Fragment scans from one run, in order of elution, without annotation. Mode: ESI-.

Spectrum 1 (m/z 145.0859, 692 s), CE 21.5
[83.0487] 4
[99.0801] 3
[99.9243] 5
[100.9322] 47
[101.0594] 5
[101.9323] 5
[115.9193] 100
[116.9195] 10
[116.9273] 4
[145.0860] 4

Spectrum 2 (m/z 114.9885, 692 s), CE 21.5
[68.9942] 29
[71.0488] 4
[97.9298] 9
[99.9243] 100

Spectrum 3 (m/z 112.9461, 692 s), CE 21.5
[68.9942] 100

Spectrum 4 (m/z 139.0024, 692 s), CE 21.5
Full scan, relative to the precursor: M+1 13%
[96.9587] 36
[111.0073] 100
[139.0030] 67

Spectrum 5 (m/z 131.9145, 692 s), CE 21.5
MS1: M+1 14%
[97.2659] 3
[99.9244] 7
[100.9322] 5
[115.9193] 100

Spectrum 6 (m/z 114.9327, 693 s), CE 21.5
[68.9943] 28
[97.9299] 12
[99.9243] 80
[114.9327] 100

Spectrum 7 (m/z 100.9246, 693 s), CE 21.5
[83.9290] 2
[100.9246] 100

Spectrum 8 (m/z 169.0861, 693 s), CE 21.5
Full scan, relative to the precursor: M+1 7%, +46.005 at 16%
[70.0779] 4
[70.0820] 19
[71.0124] 3
[71.0487] 10
[97.0641] 4
[123.0802] 4
[125.0592] 8
[125.0959] 100
[169.0861] 38

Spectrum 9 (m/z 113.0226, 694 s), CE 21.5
[68.9942] 100

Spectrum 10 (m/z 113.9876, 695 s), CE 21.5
[59.0488] 3
[68.9942] 100
[69.9976] 93
[70.0698] 10
[70.0743] 10
[97.9300] 19
[113.9875] 22

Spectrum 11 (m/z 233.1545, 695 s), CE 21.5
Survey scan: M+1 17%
[159.0648] 2
[176.9411] 1
[188.9420] 1
[200.9386] 1
[233.1540] 100

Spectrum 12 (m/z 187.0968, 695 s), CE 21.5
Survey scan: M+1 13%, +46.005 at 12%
[59.0122] 2
[81.8770] 1
[99.9245] 3
[100.9321] 2
[115.9191] 3
[125.0599] 2
[125.0958] 47
[126.0992] 3
[142.8970] 6
[143.8976] 6
[158.8918] 9
[159.8926] 13
[169.0860] 2
[187.0969] 100

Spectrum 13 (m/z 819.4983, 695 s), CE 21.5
[91.0527] 2
[91.0587] 5
[241.0115] 5
[241.2168] 2
[253.0927] 3
[277.1859] 2
[277.2173] 57
[279.2328] 3
[377.2106] 3
[539.2632] 4
[819.5029] 100

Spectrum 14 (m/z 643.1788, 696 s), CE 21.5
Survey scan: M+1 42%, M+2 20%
[71.0743] 16
[71.0786] 8
[71.0818] 5
[100.9323] 22
[115.9192] 48
[158.9743] 100
[179.0496] 4
[195.8863] 4
[207.8009] 4
[519.1968] 4

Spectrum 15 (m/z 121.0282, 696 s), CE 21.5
[82.0552] 2
[94.0283] 8
[96.8940] 2
[121.0281] 100

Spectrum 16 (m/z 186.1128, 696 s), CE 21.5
[125.0959] 62
[141.9036] 3
[142.0947] 2
[142.8968] 9
[158.8918] 16
[178.1850] 2
[186.1127] 100

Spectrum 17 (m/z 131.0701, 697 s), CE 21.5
[59.0125] 5
[85.0644] 19
[87.0437] 57
[99.9243] 30
[113.9248] 100
[131.0702] 36

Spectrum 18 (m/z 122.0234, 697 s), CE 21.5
[73.9413] 4
[94.0284] 36
[95.0122] 5
[122.0234] 100

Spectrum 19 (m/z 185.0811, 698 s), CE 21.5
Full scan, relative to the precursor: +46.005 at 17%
[70.0424] 6
[123.0802] 6
[125.0957] 17
[140.8987] 57
[141.0541] 7
[141.0909] 100
[156.8939] 72
[167.0707] 6
[179.8227] 6
[185.0815] 69

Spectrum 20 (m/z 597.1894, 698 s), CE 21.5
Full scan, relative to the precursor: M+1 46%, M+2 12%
[52.9921] 3
[69.9438] 28
[79.9048] 3
[100.9322] 17
[112.9842] 13
[115.9193] 42
[158.9744] 100
[327.8903] 3
[355.9636] 4
[384.3906] 4
[414.8908] 3

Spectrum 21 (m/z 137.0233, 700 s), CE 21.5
[93.0331] 74
[108.0202] 16
[137.0231] 100

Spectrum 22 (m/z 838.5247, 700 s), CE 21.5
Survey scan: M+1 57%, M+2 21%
[80.9237] 5
[212.8354] 4
[279.2328] 42
[415.2244] 29
[738.5009] 33
[782.7061] 5
[838.5271] 100

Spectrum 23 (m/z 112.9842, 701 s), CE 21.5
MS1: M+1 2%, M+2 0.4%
[68.9942] 100
[112.9842] 11

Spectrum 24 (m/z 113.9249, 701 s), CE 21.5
[59.0485] 2
[68.9942] 74
[69.8859] 16
[69.9976] 63
[97.9300] 12
[113.9249] 100

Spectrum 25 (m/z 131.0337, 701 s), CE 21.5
[59.0125] 8
[85.0643] 27
[85.9102] 9
[87.0436] 63
[92.9954] 8
[99.9243] 25
[113.9250] 100
[131.0335] 27

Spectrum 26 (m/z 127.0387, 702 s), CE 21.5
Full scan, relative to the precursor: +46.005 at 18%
[59.9565] 15
[70.0536] 100
[70.0579] 63
[83.0485] 51
[127.0384] 43

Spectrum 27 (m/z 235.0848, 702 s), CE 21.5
[71.0673] 17
[71.0723] 75
[71.0764] 49
[80.9633] 19
[90.9320] 60
[102.9321] 26
[103.9188] 26
[145.0156] 100
[146.9586] 32
[163.7955] 18
[191.1062] 22

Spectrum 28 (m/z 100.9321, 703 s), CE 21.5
[77.9876] 1
[100.9321] 100

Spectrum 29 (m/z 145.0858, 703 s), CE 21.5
[83.0486] 6
[99.0802] 4
[99.9242] 5
[100.9321] 44
[101.0594] 7
[101.9323] 3
[115.9193] 100
[116.9194] 10
[116.9272] 4
[145.0858] 5

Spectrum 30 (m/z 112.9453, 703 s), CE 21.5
[68.9942] 100

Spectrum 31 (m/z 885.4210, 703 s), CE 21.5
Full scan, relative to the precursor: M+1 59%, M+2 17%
[90.9192] 9
[159.0979] 6
[196.0374] 23
[214.0476] 16
[233.7600] 7
[252.9551] 10
[270.9650] 23
[279.2318] 9
[288.9788] 14
[324.9698] 8
[380.4211] 7
[392.7072] 7
[500.0966] 9
[533.1951] 44
[535.2087] 20
[551.1995] 18
[577.1855] 100
[579.2005] 93
[669.3380] 9
[793.4111] 85

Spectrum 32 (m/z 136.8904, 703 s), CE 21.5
[93.0331] 23
[136.8906] 100

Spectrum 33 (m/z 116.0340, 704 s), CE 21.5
[70.8786] 6
[99.9243] 100
[100.9246] 4

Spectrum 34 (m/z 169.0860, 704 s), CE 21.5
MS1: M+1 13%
[71.0486] 10
[83.0487] 3
[97.0643] 4
[123.0802] 4
[125.0595] 6
[125.0958] 100
[169.0860] 53

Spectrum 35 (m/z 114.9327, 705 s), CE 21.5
[68.9942] 25
[71.0684] 12
[76.8846] 2
[97.9299] 7
[99.9243] 72
[114.9327] 100

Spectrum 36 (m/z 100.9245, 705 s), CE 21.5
[70.0801] 18
[100.9246] 100

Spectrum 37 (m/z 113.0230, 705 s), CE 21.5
[68.9942] 100

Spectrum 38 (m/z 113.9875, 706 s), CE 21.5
[68.9942] 100
[69.9976] 84
[97.9298] 13
[113.9878] 16

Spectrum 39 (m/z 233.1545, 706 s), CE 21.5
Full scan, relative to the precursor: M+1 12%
[97.0643] 1
[159.0652] 2
[188.9413] 1
[219.1851] 2
[233.1540] 100

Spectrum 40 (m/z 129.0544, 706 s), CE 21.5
[51.0582] 19
[85.0279] 100
[99.9242] 34
[101.0229] 43
[113.8394] 20
[129.0542] 31

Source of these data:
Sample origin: Solanum lycopersicum
Acquired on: Thermo Q Exactive Plus Orbitrap
Study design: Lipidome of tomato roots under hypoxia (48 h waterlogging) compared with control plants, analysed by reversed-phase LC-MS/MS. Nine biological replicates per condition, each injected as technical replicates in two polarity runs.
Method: C30 reversed phase, negative mode
Strain: Moneymaker
Treatment: control (no waterlogging)
Extract: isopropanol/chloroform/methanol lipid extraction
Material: roots
Project: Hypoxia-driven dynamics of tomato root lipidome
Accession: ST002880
